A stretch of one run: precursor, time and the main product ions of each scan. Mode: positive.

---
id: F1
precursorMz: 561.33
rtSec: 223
mz_values: [184.87, 189.17, 309.20, 351.08, 362.97, 365.29, 381.13, 399.15, 400.24, 429.32, 441.27, 513.22, 525.23, 529.28, 543.24, 544.15]
intensity_values: [2.2, 2.2, 2.5, 10.5, 5.6, 4.7, 13.7, 100.0, 7.2, 2.1, 3.5, 2.2, 9.8, 2.9, 39.8, 3.9]

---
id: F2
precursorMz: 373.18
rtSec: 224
mz_values: [154.93, 174.95, 193.10, 202.98, 211.06, 232.79, 236.94, 265.33, 299.43, 301.27, 310.43, 315.34, 319.18, 327.16, 328.36, 329.20, 337.26, 341.15, 343.10, 345.28, 348.68, 355.08, 357.02, 367.57, 373.31]
intensity_values: [2.0, 2.6, 5.7, 10.4, 9.0, 2.1, 2.1, 3.9, 2.9, 6.3, 3.2, 2.9, 2.4, 4.4, 5.5, 7.5, 4.7, 6.8, 19.7, 2.6, 2.1, 84.0, 100.0, 3.2, 12.2]

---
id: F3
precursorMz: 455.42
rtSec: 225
mz_values: [292.88, 317.19, 318.16, 325.14, 335.08, 336.21, 353.04, 393.18, 396.32, 411.26, 424.97, 437.10, 438.19]
intensity_values: [3.4, 100.0, 7.7, 2.5, 98.8, 3.4, 2.0, 4.0, 2.0, 6.8, 2.3, 12.5, 4.9]

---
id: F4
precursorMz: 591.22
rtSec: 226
mz_values: [175.11, 232.05, 316.13, 321.07, 337.21, 349.22, 351.11, 360.27, 363.20, 365.14, 377.16, 381.24, 383.21, 393.20, 395.01, 399.13, 411.11, 429.24, 430.15, 476.71, 493.09, 499.18, 501.06, 529.37, 543.32, 545.38, 547.40, 559.14, 560.18, 561.38, 573.27, 574.17]
intensity_values: [9.3, 2.3, 3.2, 3.5, 9.4, 7.0, 9.8, 4.9, 2.9, 6.6, 9.0, 8.5, 7.2, 2.5, 4.9, 2.4, 12.1, 100.0, 2.8, 2.7, 2.0, 2.8, 7.8, 6.6, 2.0, 16.2, 4.1, 2.4, 3.2, 12.7, 33.7, 3.9]

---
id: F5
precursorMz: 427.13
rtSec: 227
mz_values: [184.92, 203.03, 210.04, 224.19, 233.14, 246.24, 247.17, 264.34, 265.03, 268.34, 271.21, 282.14, 292.98, 295.17, 297.08, 315.08, 323.03, 329.12, 335.09, 337.03, 338.40, 340.23, 343.15, 350.26, 355.55, 365.17, 367.34, 379.18, 381.26, 383.22, 395.26, 409.05, 410.07, 418.53]
intensity_values: [14.5, 7.6, 2.2, 2.6, 2.1, 3.2, 4.5, 9.5, 11.5, 4.8, 2.6, 2.1, 74.5, 48.0, 3.8, 5.4, 100.0, 2.3, 2.1, 16.7, 4.8, 2.1, 2.7, 2.0, 2.1, 14.3, 4.7, 3.1, 9.3, 19.1, 7.8, 72.0, 5.0, 2.3]

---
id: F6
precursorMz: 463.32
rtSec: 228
mz_values: [201.12, 205.09, 206.03, 212.89, 266.07, 267.00, 278.89, 301.23, 302.36, 305.26, 319.23, 321.05, 325.12, 327.28, 343.28, 345.27, 348.29, 361.03, 373.25, 387.36, 398.39, 401.18, 402.18, 403.12, 404.19, 414.60, 415.23, 417.12, 419.24, 427.16, 431.21, 433.01, 435.07, 445.16, 446.24, 448.05]
intensity_values: [13.3, 69.0, 7.1, 10.1, 45.0, 18.5, 9.0, 10.5, 7.7, 6.0, 11.8, 6.5, 5.9, 11.6, 8.1, 10.8, 7.2, 9.8, 8.6, 11.7, 10.0, 85.1, 10.9, 26.7, 9.6, 6.4, 48.1, 30.3, 6.0, 6.9, 25.3, 21.2, 7.0, 100.0, 24.1, 6.4]

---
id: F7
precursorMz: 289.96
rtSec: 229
mz_values: [218.92, 244.01, 248.90, 271.18, 271.97, 273.16]
intensity_values: [12.6, 2.7, 100.0, 5.4, 11.8, 2.9]

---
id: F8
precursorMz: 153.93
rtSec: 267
mz_values: [92.03, 92.88, 94.90, 96.97, 109.96, 111.97, 112.90, 123.86, 124.96, 125.96, 135.13, 135.95, 137.03, 153.98]
intensity_values: [3.9, 11.5, 3.0, 9.5, 15.7, 7.2, 2.9, 3.2, 3.2, 8.0, 14.5, 100.0, 11.3, 66.5]

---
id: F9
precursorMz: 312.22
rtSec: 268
mz_values: [129.95, 131.03, 157.98, 158.99, 165.07, 168.17, 179.91, 181.03, 191.88, 197.13, 198.04, 206.22, 207.03, 222.05, 224.11, 233.84, 238.07, 249.97, 251.20, 252.12, 253.11, 255.07, 266.08, 267.06, 268.11, 271.13, 276.10, 277.19, 280.60, 284.07, 294.06, 295.13, 295.96, 297.22, 303.46, 311.98]
intensity_values: [17.9, 10.4, 5.5, 7.5, 4.1, 3.3, 16.5, 2.7, 2.7, 5.2, 4.2, 5.5, 14.7, 12.2, 3.9, 6.7, 3.8, 4.4, 3.0, 9.9, 51.1, 2.6, 35.5, 5.0, 10.6, 2.6, 9.7, 72.9, 6.2, 12.4, 100.0, 30.1, 4.1, 2.9, 11.4, 2.9]

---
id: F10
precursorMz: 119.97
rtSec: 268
mz_values: [73.89, 92.38, 93.02, 101.86, 102.97, 119.97]
intensity_values: [19.6, 2.7, 5.5, 21.0, 5.0, 100.0]

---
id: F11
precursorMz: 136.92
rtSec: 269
mz_values: [80.94, 90.74, 91.84, 92.97, 94.97, 95.85, 106.22, 107.65, 108.98, 113.94, 116.06, 118.91, 119.87, 123.38, 127.33, 136.95]
intensity_values: [15.8, 5.9, 1.8, 6.5, 16.2, 2.2, 4.4, 2.7, 34.3, 1.7, 1.7, 48.4, 12.2, 1.7, 3.6, 100.0]

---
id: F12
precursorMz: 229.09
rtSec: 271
mz_values: [69.93, 113.90, 115.89, 123.92, 126.05, 141.89, 151.01, 168.98, 169.99, 173.17, 183.05, 185.13, 187.17, 187.96, 193.10, 197.07, 201.02, 211.05, 220.83, 229.12]
intensity_values: [14.9, 3.7, 7.0, 8.5, 2.3, 100.0, 2.8, 3.7, 4.5, 2.2, 5.6, 4.1, 2.4, 2.0, 2.8, 2.2, 34.7, 25.0, 2.3, 9.7]

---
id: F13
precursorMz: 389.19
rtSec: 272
mz_values: [185.10, 193.12, 202.97, 209.09, 211.13, 227.11, 228.01, 242.00, 244.96, 247.24, 249.19, 265.17, 271.07, 273.12, 275.25, 301.14, 314.16, 317.35, 327.34, 329.07, 330.19, 331.11, 343.03, 344.22, 345.15, 353.12, 354.07, 357.29, 359.32, 361.24, 371.18, 372.09, 376.85, 380.65, 389.40]
intensity_values: [3.5, 2.6, 12.1, 13.0, 10.5, 35.6, 3.3, 2.4, 10.6, 2.9, 2.4, 3.9, 2.2, 3.5, 2.9, 34.7, 3.1, 6.0, 3.3, 4.2, 2.6, 2.3, 4.9, 4.3, 3.4, 5.8, 2.4, 2.4, 34.3, 2.3, 100.0, 3.1, 2.3, 2.2, 17.9]

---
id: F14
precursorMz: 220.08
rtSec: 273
mz_values: [71.79, 89.86, 115.87, 174.10, 183.94, 202.06, 203.38, 204.08, 205.24]
intensity_values: [2.0, 29.3, 6.8, 10.6, 28.2, 100.0, 2.1, 8.6, 3.8]

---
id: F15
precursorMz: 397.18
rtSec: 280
mz_values: [184.87, 202.94, 205.06, 233.01, 235.00, 278.30, 295.11, 307.11, 309.30, 335.17, 337.28, 339.16, 351.19, 352.11, 356.17, 360.97, 367.02, 376.74, 379.06, 379.81, 380.49, 382.23, 390.61, 397.11]
intensity_values: [3.1, 3.0, 4.5, 7.6, 100.0, 6.7, 3.3, 2.8, 4.6, 6.7, 3.5, 4.1, 10.7, 5.1, 9.2, 26.7, 5.6, 12.4, 28.3, 7.9, 6.8, 5.5, 7.6, 31.9]

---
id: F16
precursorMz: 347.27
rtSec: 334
mz_values: [185.06, 266.97, 287.08, 287.97, 301.30, 329.03, 347.34]
intensity_values: [26.0, 2.4, 100.0, 4.4, 2.4, 5.2, 12.3]

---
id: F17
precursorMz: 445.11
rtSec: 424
mz_values: [301.11, 329.15, 341.02, 343.18, 383.15, 385.19, 427.18, 429.24]
intensity_values: [15.6, 6.0, 2.6, 6.5, 100.0, 36.3, 26.5, 13.0]

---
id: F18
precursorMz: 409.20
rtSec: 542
mz_values: [200.93, 202.95, 229.13, 231.06, 247.24, 363.34, 364.73, 391.36]
intensity_values: [4.6, 52.5, 100.0, 20.8, 15.5, 5.9, 2.1, 5.7]

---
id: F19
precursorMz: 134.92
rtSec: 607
mz_values: [56.82, 77.01, 78.79, 88.89, 92.90, 106.92, 116.90, 119.23, 134.96]
intensity_values: [2.4, 2.1, 16.2, 13.0, 21.8, 100.0, 87.1, 9.9, 68.4]

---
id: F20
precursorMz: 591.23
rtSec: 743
mz_values: [174.95, 232.07, 337.22, 338.11, 349.22, 351.11, 360.18, 363.15, 365.18, 367.30, 377.20, 381.30, 383.26, 394.78, 397.03, 399.33, 411.20, 429.16, 512.07, 535.02, 543.38, 545.34, 559.28, 560.29, 561.28, 573.24]
intensity_values: [11.8, 3.6, 14.3, 7.0, 6.1, 14.4, 5.0, 16.1, 15.2, 3.6, 13.8, 17.0, 9.1, 3.1, 2.9, 5.7, 9.7, 100.0, 2.4, 2.5, 3.7, 21.9, 3.5, 10.6, 37.9, 11.4]

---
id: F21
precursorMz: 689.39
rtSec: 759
mz_values: [205.02, 265.05, 267.12, 277.26, 279.05, 339.00, 365.02, 401.37, 415.22, 427.26, 429.07, 429.74, 431.19, 445.18, 447.16, 458.32, 460.89, 477.35, 488.11, 492.13, 493.26, 505.27, 524.85, 527.31, 569.29, 599.30, 611.31, 627.29, 641.28, 642.25, 643.14, 648.22, 659.25, 660.35, 671.29, 672.33]
intensity_values: [73.6, 12.6, 3.2, 5.4, 10.6, 4.8, 3.7, 2.7, 83.6, 11.1, 41.1, 3.0, 5.3, 23.0, 3.2, 7.4, 3.9, 4.7, 3.2, 58.8, 41.3, 3.8, 2.9, 11.4, 10.0, 20.8, 6.6, 3.4, 100.0, 4.8, 7.1, 4.6, 30.6, 8.9, 19.9, 4.2]

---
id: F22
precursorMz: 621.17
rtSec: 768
mz_values: [205.04, 295.00, 296.05, 297.14, 317.14, 318.05, 319.13, 325.15, 345.26, 346.93, 348.25, 349.33, 367.06, 369.03, 381.17, 411.12, 412.92, 441.02, 457.10, 458.11, 459.26, 489.14, 531.06, 541.07, 546.16, 577.35, 584.02, 591.10, 603.26]
intensity_values: [2.2, 2.1, 6.4, 6.3, 50.6, 46.6, 53.4, 2.0, 2.6, 4.5, 2.4, 3.4, 2.4, 9.8, 3.0, 4.6, 6.5, 2.7, 17.1, 30.7, 100.0, 11.4, 6.0, 2.0, 2.0, 3.2, 2.3, 3.0, 10.2]

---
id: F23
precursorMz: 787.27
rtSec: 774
mz_values: [295.14, 347.08, 351.03, 354.99, 415.44, 433.32, 463.21, 464.53, 470.99, 499.07, 513.21, 525.21, 527.17, 535.19, 543.41, 544.35, 545.27, 577.33, 591.35, 605.09, 625.31, 631.21, 649.33, 667.36, 695.21, 697.35, 717.73, 725.39, 739.25, 757.33, 758.37, 769.20, 787.31]
intensity_values: [2.3, 2.5, 2.7, 3.1, 2.3, 3.7, 77.9, 2.7, 6.2, 3.4, 100.0, 28.3, 67.0, 3.7, 9.8, 3.3, 3.6, 4.4, 6.0, 2.6, 58.8, 2.2, 6.7, 12.4, 8.4, 11.6, 3.9, 7.8, 10.7, 23.5, 2.6, 12.6, 3.3]

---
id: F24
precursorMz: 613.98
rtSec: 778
mz_values: [303.16, 314.25, 316.82, 349.25, 364.48, 389.18, 405.95, 412.51, 415.43, 417.03, 433.38, 434.59, 435.33, 451.09, 455.34, 469.37, 483.09, 497.55, 512.95, 523.25, 535.58, 536.45, 537.19, 538.27, 551.30, 553.72, 570.29, 578.29, 581.18, 583.09, 584.31, 585.13, 595.19, 596.37, 597.85, 604.91]
intensity_values: [9.1, 9.4, 10.7, 12.3, 15.0, 19.2, 20.9, 27.9, 9.3, 17.8, 18.3, 27.7, 7.7, 100.0, 14.2, 13.1, 9.4, 7.1, 11.3, 8.9, 15.8, 9.6, 7.3, 20.1, 54.8, 20.5, 29.0, 21.3, 8.2, 13.6, 6.9, 15.8, 90.0, 40.8, 21.2, 15.0]

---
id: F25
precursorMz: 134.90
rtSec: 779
mz_values: [78.76, 88.86, 90.87, 92.94, 106.93, 116.78, 118.89, 134.83]
intensity_values: [7.1, 8.3, 3.9, 14.6, 93.6, 100.0, 5.2, 93.8]

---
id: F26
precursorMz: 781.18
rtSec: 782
mz_values: [295.07, 347.06, 457.18, 479.27, 509.19, 527.22, 529.23, 619.24, 691.29, 719.35, 736.43, 763.15]
intensity_values: [17.2, 62.4, 62.1, 25.5, 5.6, 5.8, 3.4, 100.0, 5.0, 3.2, 2.5, 7.3]

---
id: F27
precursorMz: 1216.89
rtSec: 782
mz_values: [456.97, 458.07, 529.22, 619.12, 620.20, 637.31, 725.39, 782.13, 801.25, 892.20, 962.34, 1053.67, 1054.35, 1126.13, 1198.22]
intensity_values: [7.9, 12.0, 2.1, 100.0, 80.8, 3.4, 3.9, 3.4, 2.2, 4.4, 6.3, 8.0, 14.4, 7.8, 5.5]

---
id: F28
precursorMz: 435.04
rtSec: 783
mz_values: [144.90, 162.92, 233.00, 261.08, 263.14, 273.10, 278.98, 303.02, 325.08, 344.97, 370.91, 388.95, 416.62, 417.23]
intensity_values: [7.0, 100.0, 2.8, 2.7, 2.0, 3.8, 2.7, 7.1, 32.3, 18.8, 2.1, 18.5, 2.5, 26.3]

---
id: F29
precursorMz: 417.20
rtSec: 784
mz_values: [127.21, 135.04, 144.89, 146.91, 162.89, 166.97, 173.04, 180.97, 190.92, 205.21, 218.80, 221.09, 232.94, 235.04, 236.99, 261.98, 263.14, 281.14, 302.19, 327.27, 331.32, 353.08, 367.01, 371.20, 381.08, 387.14, 399.20]
intensity_values: [2.3, 2.5, 3.0, 3.3, 68.7, 42.8, 7.2, 5.7, 16.2, 4.0, 7.0, 4.3, 26.7, 7.0, 2.0, 2.0, 3.8, 4.0, 2.2, 4.1, 2.3, 2.2, 2.3, 6.0, 7.1, 100.0, 21.3]

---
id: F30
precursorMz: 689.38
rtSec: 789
mz_values: [205.07, 217.98, 261.31, 262.24, 265.10, 279.07, 296.96, 339.16, 355.32, 401.27, 415.19, 427.05, 428.02, 429.24, 431.31, 444.55, 445.27, 492.29, 493.23, 494.18, 505.37, 527.29, 569.35, 591.31, 599.21, 611.38, 629.34, 630.32, 639.62, 641.36, 643.39, 645.64, 653.16, 659.32, 671.30, 672.35]
intensity_values: [56.1, 4.4, 2.9, 2.6, 11.4, 21.6, 5.0, 4.9, 5.4, 3.1, 71.3, 18.8, 3.3, 44.9, 4.6, 4.6, 7.1, 100.0, 61.8, 3.8, 3.5, 12.9, 4.9, 4.2, 16.7, 13.1, 6.7, 2.8, 2.9, 65.3, 2.8, 2.9, 2.9, 38.1, 23.3, 5.2]

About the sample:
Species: Actaea racemosa
Instrument: LTQ
Preparation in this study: Botanical extracts fractionated by chromatography, selected by DPPH antioxidant assay; LC-MS/MS on an LTQ instrument.
Run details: method: LTQ LC-MS/MS; material: aerial parts
Data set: Incorporating LC-MS/MS Analysis and the Dereplication of Natural Product Samples into an Upper-Division Undergraduate Laboratory Course
MassIVE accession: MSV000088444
